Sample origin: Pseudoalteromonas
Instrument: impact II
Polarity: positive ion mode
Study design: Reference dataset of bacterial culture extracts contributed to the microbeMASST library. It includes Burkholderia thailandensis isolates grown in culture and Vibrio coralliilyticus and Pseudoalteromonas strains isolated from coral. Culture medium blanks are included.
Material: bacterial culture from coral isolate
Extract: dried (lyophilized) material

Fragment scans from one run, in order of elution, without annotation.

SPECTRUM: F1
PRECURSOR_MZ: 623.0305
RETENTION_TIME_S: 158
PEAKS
• 289.9427 → 21;
• 331.9536 → 30;
• 393.9704 → 45;
• 413.9756 → 26;
• 455.9878 → 31;
• 475.9944 → 36;
• 477.9897 → 45;
• 540.0068 → 80;
• 558.0169 → 29;
• 623.0310 → 100
END

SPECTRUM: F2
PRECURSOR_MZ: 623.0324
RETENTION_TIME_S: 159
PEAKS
• 331.9528 → 22;
• 393.9708 → 36;
• 413.9765 → 26;
• 415.9720 → 20;
• 455.9883 → 27;
• 475.9924 → 31;
• 477.9886 → 40;
• 540.0063 → 77;
• 558.0168 → 27;
• 623.0321 → 100
END

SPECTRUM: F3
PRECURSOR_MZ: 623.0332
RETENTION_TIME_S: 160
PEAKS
• 331.9543 → 32;
• 393.9702 → 53;
• 413.9778 → 27;
• 415.9727 → 24;
• 455.9870 → 31;
• 475.9934 → 35;
• 477.9887 → 45;
• 540.0060 → 87;
• 558.0177 → 31;
• 623.0315 → 100
END

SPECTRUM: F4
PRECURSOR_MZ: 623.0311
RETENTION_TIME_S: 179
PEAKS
• 331.9549 → 29;
• 393.9711 → 43;
• 413.9763 → 26;
• 415.9724 → 24;
• 455.9865 → 29;
• 475.9937 → 34;
• 477.9893 → 49;
• 540.0062 → 82;
• 558.0168 → 28;
• 623.0319 → 100
END

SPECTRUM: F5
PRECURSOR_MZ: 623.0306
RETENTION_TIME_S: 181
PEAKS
• 331.9543 → 30;
• 393.9708 → 48;
• 413.9771 → 26;
• 415.9727 → 20;
• 455.9884 → 35;
• 475.9940 → 42;
• 477.9895 → 44;
• 540.0067 → 84;
• 558.0166 → 31;
• 623.0315 → 100
END

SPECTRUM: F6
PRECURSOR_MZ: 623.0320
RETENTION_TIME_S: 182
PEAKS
• 331.9540 → 35;
• 393.9703 → 48;
• 413.9770 → 31;
• 415.9733 → 24;
• 455.9877 → 35;
• 475.9944 → 33;
• 477.9892 → 42;
• 540.0067 → 87;
• 558.0171 → 31;
• 623.0322 → 100
END

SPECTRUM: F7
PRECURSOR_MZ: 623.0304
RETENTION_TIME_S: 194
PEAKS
• 331.9539 → 25;
• 393.9699 → 43;
• 413.9768 → 25;
• 415.9724 → 19;
• 455.9872 → 25;
• 475.9924 → 27;
• 477.9899 → 39;
• 540.0059 → 74;
• 558.0166 → 27;
• 623.0311 → 100
END

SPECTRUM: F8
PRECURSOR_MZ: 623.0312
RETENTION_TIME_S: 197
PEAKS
• 331.9533 → 28;
• 393.9702 → 40;
• 413.9768 → 27;
• 415.9730 → 18;
• 455.9870 → 28;
• 475.9940 → 29;
• 477.9900 → 36;
• 540.0063 → 75;
• 558.0182 → 27;
• 623.0318 → 100
END

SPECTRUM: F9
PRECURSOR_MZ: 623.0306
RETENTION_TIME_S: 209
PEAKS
• 331.9544 → 25;
• 393.9709 → 43;
• 413.9775 → 25;
• 415.9734 → 19;
• 455.9884 → 28;
• 475.9926 → 28;
• 477.9886 → 47;
• 540.0056 → 78;
• 558.0177 → 28;
• 623.0317 → 100
END

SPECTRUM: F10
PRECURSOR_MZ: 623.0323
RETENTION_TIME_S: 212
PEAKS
• 331.9537 → 42;
• 393.9711 → 55;
• 413.9771 → 31;
• 415.9727 → 32;
• 455.9874 → 42;
• 475.9936 → 45;
• 477.9906 → 57;
• 540.0070 → 97;
• 558.0173 → 35;
• 623.0324 → 100
END

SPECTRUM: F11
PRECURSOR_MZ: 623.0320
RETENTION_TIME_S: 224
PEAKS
• 331.9537 → 27;
• 351.9603 → 19;
• 393.9701 → 38;
• 413.9769 → 25;
• 455.9875 → 29;
• 475.9950 → 29;
• 477.9898 → 37;
• 540.0065 → 73;
• 558.0170 → 25;
• 623.0324 → 100
END

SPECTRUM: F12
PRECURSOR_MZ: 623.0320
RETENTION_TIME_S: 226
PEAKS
• 289.9437 → 19;
• 331.9534 → 27;
• 393.9699 → 40;
• 413.9762 → 23;
• 455.9883 → 29;
• 475.9941 → 34;
• 477.9903 → 40;
• 540.0066 → 83;
• 558.0162 → 31;
• 623.0308 → 100
END

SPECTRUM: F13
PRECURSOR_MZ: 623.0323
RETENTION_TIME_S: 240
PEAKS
• 331.9530 → 26;
• 393.9710 → 47;
• 413.9773 → 25;
• 415.9721 → 20;
• 455.9871 → 29;
• 475.9952 → 32;
• 477.9901 → 44;
• 540.0056 → 79;
• 558.0154 → 30;
• 623.0320 → 100
END

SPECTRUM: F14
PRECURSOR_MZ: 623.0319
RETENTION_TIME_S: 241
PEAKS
• 331.9536 → 27;
• 393.9702 → 42;
• 413.9763 → 25;
• 415.9723 → 21;
• 455.9861 → 25;
• 475.9936 → 32;
• 477.9883 → 42;
• 540.0056 → 70;
• 558.0165 → 26;
• 623.0300 → 100
END

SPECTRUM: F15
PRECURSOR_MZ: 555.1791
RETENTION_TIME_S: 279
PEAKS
• 118.0321 → 15;
• 147.0585 → 37;
• 149.0744 → 18;
• 181.0471 → 6;
• 205.0457 → 11;
• 277.0489 → 16;
• 425.1156 → 100;
• 426.1202 → 18;
• 427.1146 → 8;
• 537.1686 → 11
END

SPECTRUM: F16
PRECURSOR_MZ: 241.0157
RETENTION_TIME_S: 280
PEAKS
• 142.0659 → 4;
• 143.0727 → 100;
• 144.0764 → 10;
• 221.9910 → 36;
• 222.9939 → 8;
• 223.9889 → 63;
• 224.9920 → 7
END

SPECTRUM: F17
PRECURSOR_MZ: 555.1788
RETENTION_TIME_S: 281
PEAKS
• 118.0323 → 9;
• 147.0586 → 35;
• 149.0747 → 17;
• 177.0329 → 7;
• 181.0466 → 9;
• 205.0463 → 11;
• 277.0489 → 12;
• 425.1153 → 100;
• 426.1196 → 15;
• 537.1683 → 11
END

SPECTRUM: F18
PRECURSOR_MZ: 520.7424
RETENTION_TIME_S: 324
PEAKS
• 70.0653 → 5;
• 86.0957 → 10;
• 120.0802 → 6;
• 520.7410 → 100
END

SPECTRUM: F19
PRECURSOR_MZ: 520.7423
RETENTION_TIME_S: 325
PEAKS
• 70.0651 → 3;
• 86.0972 → 6;
• 120.0803 → 4;
• 352.8191 → 6;
• 353.1549 → 4;
• 520.7428 → 100
END

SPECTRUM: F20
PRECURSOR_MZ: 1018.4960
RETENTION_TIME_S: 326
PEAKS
• 88.0868 → 1;
• 856.3885 → 1;
• 954.4988 → 12;
• 955.5023 → 5;
• 956.5048 → 1;
• 1001.4705 → 1;
• 1003.4750 → 1;
• 1018.4970 → 100
END

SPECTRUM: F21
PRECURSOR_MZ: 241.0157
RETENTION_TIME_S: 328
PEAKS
• 117.0574 → 5;
• 142.0647 → 5;
• 143.0728 → 100;
• 144.0760 → 14;
• 221.9910 → 40;
• 222.9942 → 8;
• 223.9890 → 70;
• 224.9922 → 8
END

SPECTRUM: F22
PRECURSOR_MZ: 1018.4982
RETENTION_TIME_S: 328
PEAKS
• 856.3907 → 1;
• 954.4991 → 13;
• 955.5013 → 6;
• 956.5074 → 1;
• 1001.4739 → 1;
• 1003.4731 → 1;
• 1018.4966 → 100
END

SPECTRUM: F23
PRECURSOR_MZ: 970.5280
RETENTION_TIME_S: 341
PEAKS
• 953.5031 → 2;
• 970.5286 → 100
END

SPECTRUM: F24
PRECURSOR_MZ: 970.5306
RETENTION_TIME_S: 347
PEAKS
• 953.5095 → 2;
• 970.5290 → 100
END

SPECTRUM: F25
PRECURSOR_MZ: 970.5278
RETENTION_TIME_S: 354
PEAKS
• 953.5034 → 2;
• 970.5298 → 100
END

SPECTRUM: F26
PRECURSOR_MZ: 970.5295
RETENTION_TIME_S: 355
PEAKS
• 953.5049 → 2;
• 970.5290 → 100
END

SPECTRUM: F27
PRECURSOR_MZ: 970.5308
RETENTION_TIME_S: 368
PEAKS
• 112.0871 → 1;
• 970.5297 → 100
END

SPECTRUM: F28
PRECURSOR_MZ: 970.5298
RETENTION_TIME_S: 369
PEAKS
• 897.5148 → 1;
• 953.5076 → 2;
• 954.5140 → 1;
• 970.5298 → 100
END

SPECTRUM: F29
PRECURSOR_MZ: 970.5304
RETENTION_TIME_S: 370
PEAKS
• 112.0867 → 1;
• 514.2885 → 1;
• 897.5142 → 1;
• 953.5038 → 1;
• 970.5293 → 100
END

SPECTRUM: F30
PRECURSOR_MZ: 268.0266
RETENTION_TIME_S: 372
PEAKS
• 136.0618 → 8;
• 143.0726 → 100;
• 144.0756 → 12;
• 221.9906 → 42;
• 222.9951 → 7;
• 223.9893 → 51;
• 224.9924 → 6;
• 266.0280 → 13;
• 266.1015 → 5;
• 268.0262 → 18
END

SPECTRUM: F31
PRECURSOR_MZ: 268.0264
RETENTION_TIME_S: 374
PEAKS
• 136.0614 → 4;
• 143.0727 → 100;
• 144.0759 → 14;
• 221.9915 → 35;
• 222.9949 → 5;
• 223.9892 → 52;
• 224.9906 → 4;
• 266.0284 → 10;
• 266.1008 → 5;
• 268.0268 → 20
END

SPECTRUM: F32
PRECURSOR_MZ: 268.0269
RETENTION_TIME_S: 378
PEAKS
• 143.0726 → 100;
• 144.0757 → 12;
• 207.0872 → 5;
• 221.9908 → 41;
• 222.9953 → 7;
• 223.9888 → 56;
• 224.9922 → 7;
• 266.0287 → 13;
• 266.1004 → 10;
• 268.0268 → 19
END

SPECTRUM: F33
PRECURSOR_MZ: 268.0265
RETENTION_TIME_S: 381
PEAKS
• 143.0726 → 100;
• 144.0759 → 13;
• 221.9907 → 34;
• 222.9935 → 5;
• 223.9890 → 51;
• 224.9924 → 5;
• 266.0288 → 13;
• 266.0998 → 7;
• 268.0269 → 19
END

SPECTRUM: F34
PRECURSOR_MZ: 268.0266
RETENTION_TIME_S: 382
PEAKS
• 143.0728 → 100;
• 144.0761 → 13;
• 221.9906 → 43;
• 222.9942 → 6;
• 223.9890 → 50;
• 224.9924 → 5;
• 266.0285 → 10;
• 266.0998 → 7;
• 268.0266 → 20
END

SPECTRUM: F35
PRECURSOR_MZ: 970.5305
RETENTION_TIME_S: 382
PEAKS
• 495.2913 → 1;
• 897.5153 → 1;
• 898.5165 → 1;
• 925.5095 → 1;
• 953.5062 → 2;
• 954.5114 → 1;
• 970.5297 → 100
END

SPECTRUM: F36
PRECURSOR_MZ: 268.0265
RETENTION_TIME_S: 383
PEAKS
• 136.0616 → 4;
• 143.0727 → 100;
• 144.0768 → 13;
• 221.9910 → 32;
• 222.9938 → 5;
• 223.9888 → 48;
• 224.9931 → 5;
• 266.0285 → 11;
• 268.0270 → 16
END

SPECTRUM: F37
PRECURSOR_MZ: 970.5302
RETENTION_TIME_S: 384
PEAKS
• 897.5108 → 1;
• 898.5129 → 1;
• 925.5129 → 1;
• 926.5168 → 1;
• 953.5051 → 2;
• 954.5100 → 1;
• 970.5294 → 100
END

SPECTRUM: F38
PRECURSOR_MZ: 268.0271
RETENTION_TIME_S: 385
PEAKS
• 136.0623 → 5;
• 143.0729 → 100;
• 144.0756 → 12;
• 221.9902 → 40;
• 223.9889 → 63;
• 266.0280 → 12;
• 268.0261 → 16
END

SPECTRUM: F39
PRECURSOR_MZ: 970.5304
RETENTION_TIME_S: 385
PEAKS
• 897.5137 → 1;
• 898.5161 → 1;
• 925.5057 → 1;
• 953.5055 → 2;
• 954.5097 → 1;
• 970.5292 → 100
END

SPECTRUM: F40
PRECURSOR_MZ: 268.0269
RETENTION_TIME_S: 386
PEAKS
• 136.0620 → 5;
• 143.0725 → 100;
• 144.0759 → 12;
• 221.9906 → 33;
• 222.9945 → 5;
• 223.9888 → 40;
• 266.0284 → 7;
• 268.0262 → 13
END

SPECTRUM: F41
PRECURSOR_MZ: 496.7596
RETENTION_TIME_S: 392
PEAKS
• 70.0655 → 7;
• 86.0968 → 13;
• 129.1028 → 5;
• 142.1590 → 9;
• 496.7583 → 100
END

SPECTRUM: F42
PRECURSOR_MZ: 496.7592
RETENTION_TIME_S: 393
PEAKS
• 86.0963 → 9;
• 142.1582 → 8;
• 336.8299 → 5;
• 494.7764 → 10;
• 496.7581 → 100
END

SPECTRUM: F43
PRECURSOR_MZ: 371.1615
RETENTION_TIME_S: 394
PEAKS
• 84.0812 → 5;
• 86.0968 → 12;
• 120.0807 → 5;
• 241.0998 → 11;
• 371.1608 → 100
END

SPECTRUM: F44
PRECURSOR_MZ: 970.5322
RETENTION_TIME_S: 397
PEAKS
• 897.5166 → 1;
• 925.5102 → 1;
• 953.5069 → 1;
• 954.5059 → 1;
• 970.5302 → 100
END

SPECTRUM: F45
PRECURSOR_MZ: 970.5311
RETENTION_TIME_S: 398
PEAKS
• 897.5142 → 1;
• 898.5251 → 1;
• 925.5089 → 1;
• 953.5042 → 1;
• 954.5106 → 1;
• 970.5302 → 100
END

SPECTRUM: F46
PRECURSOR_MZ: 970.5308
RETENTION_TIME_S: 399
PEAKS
• 897.5115 → 1;
• 898.5225 → 1;
• 925.5104 → 1;
• 926.5099 → 1;
• 953.5047 → 2;
• 954.5059 → 1;
• 970.5303 → 100
END

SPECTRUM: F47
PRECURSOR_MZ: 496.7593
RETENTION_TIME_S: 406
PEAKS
• 70.0645 → 7;
• 86.0962 → 5;
• 88.0393 → 5;
• 142.1592 → 10;
• 336.8309 → 8;
• 494.7740 → 11;
• 496.7589 → 100
END

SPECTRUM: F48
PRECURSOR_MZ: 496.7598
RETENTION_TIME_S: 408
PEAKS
• 70.0655 → 7;
• 86.0968 → 15;
• 88.0399 → 6;
• 112.0877 → 6;
• 120.0811 → 6;
• 142.1594 → 17;
• 336.8320 → 5;
• 337.1650 → 6;
• 494.7736 → 13;
• 496.7599 → 100
END

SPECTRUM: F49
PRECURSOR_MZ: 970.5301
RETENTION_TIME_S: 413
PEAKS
• 897.5145 → 1;
• 898.5198 → 1;
• 925.5064 → 1;
• 926.5094 → 1;
• 953.5038 → 2;
• 954.5039 → 1;
• 970.5294 → 100
END

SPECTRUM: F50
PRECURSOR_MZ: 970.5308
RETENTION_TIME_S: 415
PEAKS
• 897.5137 → 1;
• 898.5189 → 1;
• 925.5070 → 1;
• 926.5095 → 1;
• 952.5215 → 1;
• 953.5059 → 2;
• 954.5088 → 1;
• 970.5290 → 100
END

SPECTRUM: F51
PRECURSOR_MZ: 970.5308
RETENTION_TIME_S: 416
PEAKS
• 897.5128 → 1;
• 898.5158 → 1;
• 925.5095 → 1;
• 926.5084 → 1;
• 953.5027 → 2;
• 954.5079 → 1;
• 970.5292 → 100
END

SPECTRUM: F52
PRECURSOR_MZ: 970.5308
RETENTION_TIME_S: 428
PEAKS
• 897.5137 → 2;
• 898.5199 → 1;
• 925.5090 → 1;
• 926.5104 → 1;
• 952.5226 → 1;
• 953.5051 → 2;
• 954.5080 → 1;
• 970.5300 → 100
END

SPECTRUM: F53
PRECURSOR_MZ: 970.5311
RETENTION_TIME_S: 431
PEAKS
• 897.5149 → 1;
• 898.5203 → 1;
• 925.5099 → 1;
• 926.5081 → 1;
• 953.5063 → 2;
• 954.5080 → 1;
• 970.5303 → 100
END

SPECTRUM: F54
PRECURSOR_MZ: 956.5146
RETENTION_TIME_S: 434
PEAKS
• 883.4988 → 1;
• 884.5018 → 1;
• 911.4989 → 1;
• 939.4884 → 2;
• 940.4906 → 1;
• 954.5408 → 1;
• 956.5140 → 100
END

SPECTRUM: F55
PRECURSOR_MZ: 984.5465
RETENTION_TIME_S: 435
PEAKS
• 911.5253 → 1;
• 967.5218 → 1;
• 982.5270 → 2;
• 984.5443 → 100
END

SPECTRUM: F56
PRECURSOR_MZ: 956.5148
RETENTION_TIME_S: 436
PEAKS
• 883.4998 → 1;
• 884.5004 → 1;
• 911.4936 → 1;
• 912.4952 → 1;
• 939.4907 → 2;
• 940.4949 → 1;
• 956.5146 → 100
END

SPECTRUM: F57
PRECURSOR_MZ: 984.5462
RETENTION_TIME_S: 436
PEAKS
• 911.5316 → 1;
• 967.5216 → 1;
• 970.5295 → 1;
• 982.5298 → 2;
• 984.5452 → 100
END

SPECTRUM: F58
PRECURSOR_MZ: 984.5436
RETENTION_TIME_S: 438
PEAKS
• 112.0866 → 1;
• 911.5304 → 1;
• 967.5207 → 2;
• 968.5182 → 1;
• 970.5319 → 1;
• 982.5276 → 2;
• 984.5449 → 100
END

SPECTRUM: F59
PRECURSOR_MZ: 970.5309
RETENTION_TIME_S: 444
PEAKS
• 897.5149 → 2;
• 898.5189 → 1;
• 925.5107 → 1;
• 926.5101 → 1;
• 936.4843 → 1;
• 952.5217 → 1;
• 953.5064 → 2;
• 954.5083 → 1;
• 970.5309 → 100
END

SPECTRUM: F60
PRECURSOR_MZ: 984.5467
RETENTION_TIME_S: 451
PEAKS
• 911.5311 → 1;
• 939.5210 → 1;
• 940.5221 → 1;
• 967.5169 → 1;
• 968.5230 → 1;
• 970.5303 → 1;
• 982.5275 → 3;
• 984.5444 → 100
END
